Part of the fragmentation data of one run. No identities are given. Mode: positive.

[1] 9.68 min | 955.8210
#m/z,intensidade
637.2148,999
581.1602,623
638.2174,344
582.1633,177
525.1050,100
639.2192,92
393.0304,59
583.1646,38
526.1071,29
336.9749,27

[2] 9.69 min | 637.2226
#m/z,intensidade
581.1650,999
393.0332,559
525.1091,524
336.9786,497
582.1674,364
637.2195,297
526.1110,112
147.0967,110
469.0534,102
394.0352,79
239.0135,78
583.1689,66
337.9807,58
295.0685,32

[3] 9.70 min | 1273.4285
#m/z,intensidade
637.2189,999
581.1633,384
638.2209,346
582.1658,130
639.2232,69
525.1074,43
583.1660,20
393.0330,19

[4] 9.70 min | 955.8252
#m/z,intensidade
637.2183,999
581.1634,654
638.2206,331
582.1656,242
525.1077,108
639.2230,75
393.0309,74
583.1683,52
336.9763,49
526.1121,35
640.2255,19
469.0504,15
394.0354,14
147.0946,13

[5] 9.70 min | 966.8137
#m/z,intensidade
659.1967,999
637.2175,959
581.1620,795
638.2203,387
660.1992,381
582.1638,235
639.2242,101
525.1082,95
661.2001,81
393.0320,71
526.1116,55
583.1668,53
336.9766,49
637.3097,47

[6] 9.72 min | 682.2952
#m/z,intensidade
582.1887,999
638.2459,749
583.1896,491
526.1318,478
581.1870,412
393.0479,380
637.2447,305
336.9904,280
639.2509,258
337.9937,250
394.0508,215
643.2225,215
525.1343,160
640.2526,157

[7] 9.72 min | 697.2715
#m/z,intensidade
659.2230,999
581.1829,169
660.2249,162
637.2417,110
582.1860,64
525.1271,52
393.0486,44
638.2497,42
583.1883,28
147.1023,23
336.9907,20
526.1271,17
184.0551,16
394.0495,15

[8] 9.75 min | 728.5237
#m/z,intensidade
337.2566,999
339.2714,440
307.2813,214
392.2711,188
338.2604,177
184.0650,118
340.2714,99
147.1067,87
587.5147,84
589.5295,83
109.0958,75
294.2961,71
155.0041,71
502.3000,70

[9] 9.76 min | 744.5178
#m/z,intensidade
184.0639,999
603.5035,910
604.5082,576
265.2423,115
247.2289,113
605.5111,110
185.0688,93
267.2550,88
111.1090,78
306.2687,75
321.2676,64
606.5212,64
109.0985,56
161.1300,56

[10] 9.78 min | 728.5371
#m/z,intensidade
337.2625,999
339.2779,450
340.2831,168
338.2640,166
184.0672,151
587.5204,138
392.2793,136
294.3036,123
307.2881,113
109.0958,95
589.5385,87
164.0111,83
247.2305,79
308.2769,78

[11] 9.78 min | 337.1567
#m/z,intensidade
184.0686,999
264.2571,366
236.2312,321
124.9971,244
265.2679,206
142.9823,169
256.2513,163
95.0829,151
185.0691,140
319.2878,126
137.1287,117
199.9551,113
153.1185,111
166.0693,109

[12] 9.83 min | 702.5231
#m/z,intensidade
339.2798,999
184.0688,456
313.2644,448
563.5226,447
659.2686,326
660.2735,248
279.2642,234
340.2847,202
364.2515,166
564.5245,151
135.1112,146
155.0057,146
95.0832,144
297.2640,131

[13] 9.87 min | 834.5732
#m/z,intensidade
184.0678,999
146.9790,569
651.5176,458
834.5748,330
773.4849,248
649.4963,210
832.5526,208
776.4988,184
653.5266,182
652.5090,175
629.5334,168
775.5022,160
776.5635,132
502.3138,125

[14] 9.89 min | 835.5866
#m/z,intensidade
184.0699,999
835.5889,332
651.5156,249
146.9794,185
775.5110,169
629.5390,121
653.5330,94
649.4957,84
341.2988,82
652.5256,79
185.0732,76
776.5156,74
577.5016,72
339.2845,70

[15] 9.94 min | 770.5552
#m/z,intensidade
184.0686,999
629.5342,287
630.5375,166
627.5152,118
185.0753,103
194.9962,99
332.2893,87
341.2986,84
633.5626,73
631.5464,69
107.0818,61
578.5159,58
390.3107,57
628.5217,55

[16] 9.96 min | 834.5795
#m/z,intensidade
184.0693,999
775.5118,251
146.9782,208
651.5190,194
834.5731,168
773.5035,114
776.5145,111
507.3640,108
629.5327,102
652.5255,101
649.5057,97
341.2883,95
774.4874,84
385.2563,79

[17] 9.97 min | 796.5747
#m/z,intensidade
184.0693,999
655.5518,166
146.9792,152
185.0714,108
786.5786,102
625.5058,86
656.5577,75
749.4982,69
603.5255,56
124.9954,50
750.4980,49
315.2549,29
109.0986,28
604.5221,26

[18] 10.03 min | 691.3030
#m/z,intensidade
691.3017,999
184.0704,123
269.1786,78
506.3479,75
516.2095,73
279.1840,66
505.8119,65
186.0707,64
133.0585,63
145.0977,63
215.1468,63
521.3300,63
548.2465,62
577.5064,61

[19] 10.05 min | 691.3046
#m/z,intensidade
691.3066,999
184.0695,238
658.5388,119
459.3207,118
439.2164,116
124.0880,112
393.1736,104
145.0653,103
239.7730,103
448.9133,101
384.0452,100
193.1180,98
584.0016,97
529.3708,93

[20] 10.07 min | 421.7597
#m/z,intensidade
163.0145,999
184.0709,882
174.9875,800
334.1661,600
225.0375,588
185.0096,581
189.0023,541
181.0268,539
142.9984,504
125.0002,486
184.9865,413
258.0054,392
169.0103,388
172.9894,327

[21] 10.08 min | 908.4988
#m/z,intensidade
305.9772,999
908.4950,336
204.0852,285
184.0735,253
283.0159,197
264.2677,157
603.5231,125
337.2714,118
338.2732,116
605.5340,103
186.0733,102
306.9785,101
307.9742,96
478.3200,95

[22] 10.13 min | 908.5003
#m/z,intensidade
305.9778,999
908.5016,292
306.9781,261
204.0847,174
184.0712,157
337.2703,138
104.1064,114
627.5204,92
307.9729,91
282.2730,90
649.4893,90
763.4653,85
603.5170,80
624.6199,75

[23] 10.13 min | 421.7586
#m/z,intensidade
189.0015,999
185.0085,720
184.0688,655
156.9756,467
170.9938,451
184.9829,451
199.0219,448
163.0134,441
124.9987,420
158.9888,379
172.9879,362
181.0511,360
201.0057,360
140.9934,349

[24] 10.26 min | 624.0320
#m/z,intensidade
622.0286,999
540.0045,132
477.9880,49
558.0149,38
475.9920,31
455.9854,29
624.0314,28
393.9697,28
415.9704,19
413.9753,19
541.0076,19
331.9513,18
351.9585,14
289.9435,10

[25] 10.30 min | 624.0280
#m/z,intensidade
622.0250,999
540.0016,121
477.9845,51
558.0111,41
393.9664,28
475.9900,28
455.9834,25
624.0286,23
541.0032,23
415.9686,20
413.9732,17
331.9523,15
457.9788,11
269.9350,11

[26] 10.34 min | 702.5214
#m/z,intensidade
184.0661,999
339.2806,470
313.2652,285
563.5188,245
564.5214,195
390.2604,148
266.2730,116
340.2795,105
279.2558,93
109.0968,91
561.5227,91
659.2751,76
105.0676,75
562.5074,75

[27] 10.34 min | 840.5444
#m/z,intensidade
184.0668,999
655.5411,415
656.5426,413
653.5283,151
146.9746,142
354.2961,112
655.6188,97
389.3006,96
652.5198,92
133.0952,90
837.5750,90
657.5577,87
751.4380,84
121.0617,81

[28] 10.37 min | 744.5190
#m/z,intensidade
184.0628,999
603.5025,378
604.5052,217
185.0674,76
146.9737,71
605.5107,68
683.4578,60
267.2565,47
339.2741,41
742.5245,38
306.2654,35
109.0954,31
537.4968,31
124.9923,31

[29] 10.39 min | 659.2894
#m/z,intensidade
659.2902,999
204.0744,32
184.0612,29
639.3199,24
138.0464,15
582.2505,15
227.0613,14
163.0669,14
165.0251,14
191.0933,13
191.1620,13
175.1413,13
82.0046,13
151.0425,13

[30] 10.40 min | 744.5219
#m/z,intensidade
184.0634,999
603.5029,378
604.5071,182
605.5110,71
337.2578,64
683.4605,60
263.2246,43
684.4700,41
146.9738,39
124.9920,38
267.2538,34
137.1264,32
185.0658,32
742.5365,31

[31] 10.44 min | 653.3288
#m/z,intensidade
653.3271,999
597.2620,120
367.1978,105
447.1642,60
227.0802,59
353.1826,58
255.0726,56
368.2018,56
159.0786,49
337.1889,49
184.0714,47
161.0333,46
312.1496,45
237.0612,43

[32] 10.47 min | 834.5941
#m/z,intensidade
184.0723,999
834.5939,904
146.9804,760
651.5286,434
775.5247,379
652.5334,265
776.5215,251
629.5480,165
649.5219,159
650.5225,132
777.5318,127
653.5402,104
631.5615,101
832.5674,85

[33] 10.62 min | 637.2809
#m/z,intensidade
637.2810,999
449.1308,329
581.2211,109
450.1371,84
239.0383,75
147.1093,67
525.1577,56
582.2255,50
369.1693,49
301.1256,46
133.0925,44
184.0681,41
271.1974,38
231.0736,37

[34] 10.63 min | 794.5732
#m/z,intensidade
184.0659,999
606.5305,140
655.5425,135
185.0682,98
146.9753,66
656.5449,60
794.5713,41
605.5275,40
625.4952,29
749.4772,23
135.1099,22
186.0705,21
657.5536,20
265.2399,19

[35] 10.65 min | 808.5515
#m/z,intensidade
184.0657,999
146.9756,549
808.5509,327
625.4912,298
749.4776,264
750.4807,138
603.5088,134
626.4943,128
604.5135,43
124.9947,35
751.4870,33
627.4993,32
465.2158,29
185.0685,27

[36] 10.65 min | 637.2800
#m/z,intensidade
637.2798,999
449.1302,288
581.2198,100
582.2234,50
450.1307,50
239.0351,47
147.1096,36
369.1672,27
271.1951,26
184.0670,26
272.1986,25
253.1833,25
393.0678,24
215.1313,22

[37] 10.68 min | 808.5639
#m/z,intensidade
184.0684,999
146.9781,461
808.5626,376
625.5006,326
749.4926,290
603.5198,132
626.5050,131
750.4931,129
604.5239,63
751.4976,33
465.2248,30
185.0718,22
605.5287,19
627.5106,19

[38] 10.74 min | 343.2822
#m/z,intensidade
184.0717,999
264.2657,747
124.9991,210
265.2706,193
222.9861,99
180.1802,97
289.2665,95
257.2614,91
81.8966,86
125.9976,78
236.2316,78
96.0818,77
121.0970,77
206.0597,77

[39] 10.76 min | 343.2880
#m/z,intensidade
184.0736,999
264.2696,667
125.0015,275
265.2755,131
185.0800,73
96.0716,57
236.2444,55
247.8530,54
184.0187,53
227.1166,53
276.9072,53
137.1326,52
146.1039,52
186.0385,51

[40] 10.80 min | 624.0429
#m/z,intensidade
622.0396,999
540.0141,133
477.9976,56
558.0247,50
393.9766,34
476.0010,33
455.9932,31
415.9771,26
624.0458,26
541.0160,21
413.9832,19
351.9659,19
331.9566,13
269.9412,11

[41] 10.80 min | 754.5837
#m/z,intensidade
184.0751,999
363.2943,269
361.2780,221
392.2970,176
364.2958,85
294.3199,75
362.2823,67
146.9852,64
307.3051,62
109.1050,62
95.0859,53
697.4850,52
543.4988,49
308.3024,49

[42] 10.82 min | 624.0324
#m/z,intensidade
622.0295,999
540.0056,140
477.9883,52
558.0145,36
475.9931,34
393.9695,33
455.9861,30
624.0331,29
541.0073,21
413.9762,19
415.9729,18
331.9521,16
351.9584,15
289.9408,14

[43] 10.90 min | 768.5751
#m/z,intensidade
184.0706,999
629.5422,600
709.5038,467
146.9794,452
768.5748,412
766.5587,228
627.5251,226
707.4917,220
708.4967,200
342.3037,189
341.3013,159
111.1122,152
279.2668,144
630.5485,136

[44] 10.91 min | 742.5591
#m/z,intensidade
184.0706,999
603.5251,182
605.5424,166
604.5293,79
124.9979,55
683.4924,47
537.5164,44
742.5621,38
146.9792,35
684.4916,33
265.2486,29
538.5151,28
308.2912,25
109.1000,24

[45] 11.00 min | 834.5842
#m/z,intensidade
146.9795,999
834.5809,801
184.0689,674
651.5210,570
775.5114,412
776.5132,331
652.5231,319
629.5398,223
630.5447,131
185.0716,123
653.5338,110
777.5202,84
491.2403,82
124.9951,70

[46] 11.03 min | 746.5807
#m/z,intensidade
184.0712,999
605.5427,247
606.5458,118
185.0732,70
603.5281,45
265.2478,25
607.5503,25
604.5341,23
267.2637,19
744.5786,19
124.9987,17
308.2914,14
339.2856,14
109.1001,13

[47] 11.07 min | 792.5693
#m/z,intensidade
184.0740,999
605.5543,995
606.5554,430
185.0762,151
352.2863,97
341.3053,87
267.2694,87
607.5629,84
339.2901,70
265.2568,64
186.0800,64
109.1019,41
655.5683,39
124.9999,39

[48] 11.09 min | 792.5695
#m/z,intensidade
605.5529,999
184.0740,952
606.5585,396
607.5580,114
185.0776,107
352.2862,89
265.2527,82
267.2691,80
339.2913,76
186.0786,75
341.3050,63
146.9810,58
109.1026,49
655.5704,45

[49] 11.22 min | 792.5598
#m/z,intensidade
605.5436,999
184.0710,778
606.5477,520
185.0742,158
607.5482,127
265.2488,96
352.2810,82
341.2996,73
247.2393,63
186.0768,57
267.2662,55
339.2874,55
608.5492,38
95.0839,36

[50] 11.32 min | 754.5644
#m/z,intensidade
184.0706,999
363.2841,527
392.2883,193
146.9791,192
361.2670,156
203.1766,93
307.2953,84
569.4481,78
693.4406,55
294.3102,55
364.2885,54
362.2759,49
752.5164,47
547.4651,47

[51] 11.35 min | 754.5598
#m/z,intensidade
184.0700,999
363.2835,544
361.2674,165
364.2860,146
146.9783,140
392.2843,125
307.2943,91
752.5102,76
294.3101,73
135.1135,73
693.4357,59
547.4693,55
332.2897,55
133.0982,54

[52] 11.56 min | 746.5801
#m/z,intensidade
184.0728,999
605.5485,377
606.5517,142
185.0760,49
607.5541,39
265.2502,26
267.2657,19
124.9990,17
308.2932,17
339.2876,15
341.3035,14
603.5313,13
135.1162,11
123.1166,11

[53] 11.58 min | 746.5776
#m/z,intensidade
184.0727,999
605.5497,378
606.5516,183
185.0754,53
607.5538,35
265.2510,28
308.2929,26
124.9995,22
109.1010,16
267.2667,15
341.3029,13
135.1160,12
339.2889,11
247.2411,11

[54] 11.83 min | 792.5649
#m/z,intensidade
605.5486,999
184.0726,510
606.5526,462
607.5544,120
341.3041,95
265.2520,92
352.2839,74
146.9800,58
339.2888,54
354.2987,52
267.2664,49
95.0867,42
185.0749,41
605.6285,40

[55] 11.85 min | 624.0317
#m/z,intensidade
622.0284,999
540.0044,159
477.9876,58
558.0146,51
475.9925,40
393.9685,40
455.9859,35
413.9756,32
624.0323,28
415.9721,24
331.9525,23
541.0079,21
351.9594,19
290.9249,15

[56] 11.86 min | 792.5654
#m/z,intensidade
605.5476,999
184.0726,527
606.5515,469
352.2837,92
607.5542,90
265.2508,81
341.3034,71
339.2878,67
735.5272,58
185.0745,53
267.2661,47
146.9813,44
247.2412,39
608.5511,35

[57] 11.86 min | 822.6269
#m/z,intensidade
184.0723,999
146.9804,158
822.6272,108
124.9979,88
185.0748,62
763.5233,50
764.5231,50
617.5482,42
818.5927,38
633.5749,38
819.5968,34
759.5201,32
495.4059,30
161.1336,29

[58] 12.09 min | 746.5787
#m/z,intensidade
184.0734,999
605.5509,484
606.5554,196
385.2731,133
603.5348,76
185.0769,73
607.5589,54
109.1000,42
308.2942,38
267.2675,38
124.9995,36
265.2514,35
604.5406,32
279.2681,27

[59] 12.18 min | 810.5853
#m/z,intensidade
184.0700,999
146.9795,318
810.5843,263
627.5213,192
751.5128,158
605.5397,138
752.5128,85
628.5262,62
808.5687,59
185.0730,51
207.9930,48
606.5437,43
629.5305,29
625.5081,28

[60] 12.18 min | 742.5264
#m/z,intensidade
601.5083,999
184.0700,846
605.5403,459
603.5242,416
602.5125,360
265.2476,130
604.5277,114
135.1136,96
308.2884,93
339.2828,75
263.2330,68
109.0988,67
95.0849,65
247.2358,62

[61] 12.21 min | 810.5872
#m/z,intensidade
184.0700,999
146.9793,721
810.5859,486
751.5154,374
627.5225,365
605.5403,237
752.5140,210
628.5250,208
606.5444,96
207.9937,77
185.0727,65
808.5768,55
625.5078,54
629.5351,50

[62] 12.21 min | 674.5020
#m/z,intensidade
311.2527,999
312.2587,238
266.2805,144
364.2544,137
184.0667,109
279.2653,106
155.0060,91
219.2118,79
135.1134,78
267.2862,76
339.2826,70
533.4937,68
535.5190,65
237.2151,61

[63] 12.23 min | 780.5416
#m/z,intensidade
184.0705,999
146.9792,578
780.5405,432
597.4777,274
721.4684,260
575.4930,169
598.4812,121
722.4713,98
389.2986,79
576.4975,61
723.4794,56
185.0727,47
361.2704,42
599.4878,37

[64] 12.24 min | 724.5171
#m/z,intensidade
361.2684,999
362.2716,280
203.1751,248
184.0695,234
364.2569,181
279.2645,178
266.2789,137
269.2226,106
583.4981,102
133.0994,93
185.0751,83
147.1154,82
135.1159,76
119.0845,74

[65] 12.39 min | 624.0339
#m/z,intensidade
622.0291,999
540.0063,117
477.9884,55
558.0148,44
475.9919,41
455.9852,32
393.9691,31
415.9720,26
624.0334,25
413.9768,22
331.9535,21
541.0079,16
290.9259,12
125.9924,10

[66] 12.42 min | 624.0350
#m/z,intensidade
622.0306,999
540.0070,136
477.9886,52
393.9701,41
558.0165,39
475.9933,31
455.9885,28
541.0092,27
624.0339,24
415.9731,22
413.9759,18
331.9531,17
351.9586,16
457.9828,15

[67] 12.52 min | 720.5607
#m/z,intensidade
184.0746,999
577.5221,188
185.0758,167
578.5289,125
361.2722,69
164.0060,61
239.2346,60
279.2639,54
537.4689,48
717.5681,48
720.5661,46
579.5335,45
120.9680,43
265.2502,43

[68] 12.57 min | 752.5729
#m/z,intensidade
361.2789,999
363.3021,430
359.2670,407
203.1841,373
392.3006,350
387.2954,310
184.0755,303
362.2824,290
307.3119,244
157.1088,233
609.5296,221
155.0097,220
97.0690,216
164.0109,216

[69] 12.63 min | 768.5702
#m/z,intensidade
184.0769,999
627.5479,223
768.5623,176
628.5508,156
341.3123,118
125.0015,78
146.9859,77
563.5175,76
185.0807,72
629.5499,72
631.5827,59
766.5751,57
120.9668,52
164.0121,50

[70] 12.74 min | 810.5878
#m/z,intensidade
184.0712,999
751.5070,436
146.9802,286
605.5350,211
810.5902,191
752.5156,180
627.5204,146
207.9934,126
629.5336,101
109.1074,93
381.0121,90
174.1526,87
209.0027,85
441.2267,85

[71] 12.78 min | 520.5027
#m/z,intensidade
264.2647,999
265.2690,192
282.2788,158
252.2649,150
520.4976,76
475.2634,72
270.1498,65
133.0961,59
477.4261,56
236.2326,55
256.2585,55
184.0747,54
252.2995,53
365.3084,52

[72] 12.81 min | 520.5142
#m/z,intensidade
264.2705,999
265.2735,242
282.2801,180
252.2705,142
253.2714,62
256.2676,57
283.2843,55
517.4105,37
517.1271,37
284.2930,31
347.1809,27
125.0044,27
123.1158,25
132.0003,25

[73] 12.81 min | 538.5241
#m/z,intensidade
264.2709,999
265.2736,192
282.2812,150
252.2697,135
236.2388,32
520.5120,32
283.2844,27
266.2747,22
253.2741,21
256.2660,14
502.5003,14
490.5055,11

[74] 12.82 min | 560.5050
#m/z,intensidade
560.5079,999
375.1683,92
177.1358,88
304.1442,83
558.5043,82
124.0373,78
171.1137,78
409.0747,78
519.8201,78
104.0090,77
107.0494,74
123.0784,69
289.1364,69
523.5203,69

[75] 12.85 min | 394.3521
#m/z,intensidade
394.3504,999
184.0736,191
125.0026,135
264.2664,120
133.0992,91
160.9673,89
238.1837,89
355.1872,82
109.0478,81
134.0985,80
367.1850,80
183.0529,78
193.1583,75
285.3004,75

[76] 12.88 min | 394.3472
#m/z,intensidade
394.3449,999
184.0743,370
264.2665,151
134.0937,144
323.2540,117
243.1326,75
156.0725,74
185.0108,68
104.1053,66
164.0794,66
347.2737,61
322.2524,60
158.9664,58
327.1812,58

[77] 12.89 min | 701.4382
#m/z,intensidade
701.4380,999
109.1017,103
338.2788,103
337.2748,100
313.2772,87
646.3812,80
425.3319,71
210.0406,65
312.2443,64
392.2935,60
645.3871,59
151.1498,58
655.5827,58
219.1309,57

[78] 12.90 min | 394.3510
#m/z,intensidade
394.3501,999
134.0977,359
264.2730,258
125.0003,215
135.0994,181
184.0752,168
241.1191,109
294.2465,104
377.2205,101
160.0857,96
244.9431,95
349.2473,95
392.0967,95
322.2566,90

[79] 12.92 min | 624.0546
#m/z,intensidade
622.0516,999
540.0245,138
478.0057,60
558.0364,59
393.9831,45
476.0106,40
456.0022,33
331.9659,32
624.0568,28
415.9862,28
541.0256,25
413.9911,24
351.9711,20
457.9998,16

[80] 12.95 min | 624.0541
#m/z,intensidade
622.0491,999
540.0223,127
478.0038,50
558.0321,45
393.9815,38
476.0073,34
624.0541,34
413.9885,30
455.9992,26
331.9635,25
541.0233,20
415.9848,16
351.9703,16
269.9453,13

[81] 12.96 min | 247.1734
#m/z,intensidade
124.0907,999
187.1089,160
148.0907,155
196.2014,139
145.0950,136
134.1010,116
193.1284,114
107.0616,109
150.0979,102
206.1589,102
140.0821,100
165.1196,100
106.0892,97
101.0844,93

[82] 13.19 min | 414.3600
#m/z,intensidade
414.3605,999
172.1337,145
369.1427,121
149.0256,119
159.0427,117
231.2498,115
229.1959,109
412.3879,109
250.9022,107
412.1982,107
116.0502,105
371.2079,105
181.9182,103
197.0908,103

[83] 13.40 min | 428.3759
#m/z,intensidade
428.3753,999
143.0773,91
106.0399,81
207.0865,76
215.9787,75
286.2054,68
158.9709,61
284.0472,61
326.1980,58
290.1873,57
409.0225,57
189.0995,56
385.1914,56
390.1147,56

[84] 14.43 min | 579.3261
#m/z,intensidade
579.3281,999
327.2086,147
344.2028,105
351.2340,97
328.2147,91
373.2141,91
576.8475,89
374.2102,88
577.2343,88
287.1005,82
383.2191,82
343.2078,79
135.0713,77
353.0879,77

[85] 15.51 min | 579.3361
#m/z,intensidade
579.3386,999
373.2727,89
577.6046,89
472.0896,88
441.2300,86
493.2156,86
253.0331,77
333.2064,71
231.0815,68
232.9830,68
372.1100,68
374.2373,68
405.2119,67
229.1276,65

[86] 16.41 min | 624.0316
#m/z,intensidade
622.0295,999
540.0052,127
477.9888,60
558.0156,55
393.9694,47
624.0334,31
475.9918,28
455.9864,25
541.0065,22
415.9702,22
413.9767,21
331.9536,20
289.9425,15
395.9661,14

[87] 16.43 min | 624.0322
#m/z,intensidade
622.0286,999
540.0052,115
477.9882,52
558.0153,32
475.9911,28
393.9691,26
624.0330,25
455.9866,21
331.9526,18
415.9703,16
413.9759,16
351.9601,15
541.0082,13

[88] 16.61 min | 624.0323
#m/z,intensidade
622.0284,999
540.0042,115
477.9862,49
558.0135,40
475.9914,34
393.9687,31
624.0305,28
455.9843,26
413.9747,22
415.9703,21
331.9511,21
541.0077,15
289.9400,13
351.9575,12

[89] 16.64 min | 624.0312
#m/z,intensidade
622.0285,999
540.0037,121
477.9871,46
558.0131,42
393.9681,28
475.9908,26
624.0322,24
455.9855,24
413.9737,19
415.9690,18
331.9517,18
541.0062,17
351.9580,15
289.9406,12

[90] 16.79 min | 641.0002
#m/z,intensidade
602.0159,999
603.0231,270
539.9923,237
188.9181,205
127.0218,154
445.8281,144
347.8111,140
271.8427,139
147.1151,131
499.7202,131
529.7705,131
546.7084,131
548.7134,123
391.7546,122

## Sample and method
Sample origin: Homo sapiens
Instrument: maXis
Method: organic extract, maXis
Material: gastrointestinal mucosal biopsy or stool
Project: Human dataset
Accession: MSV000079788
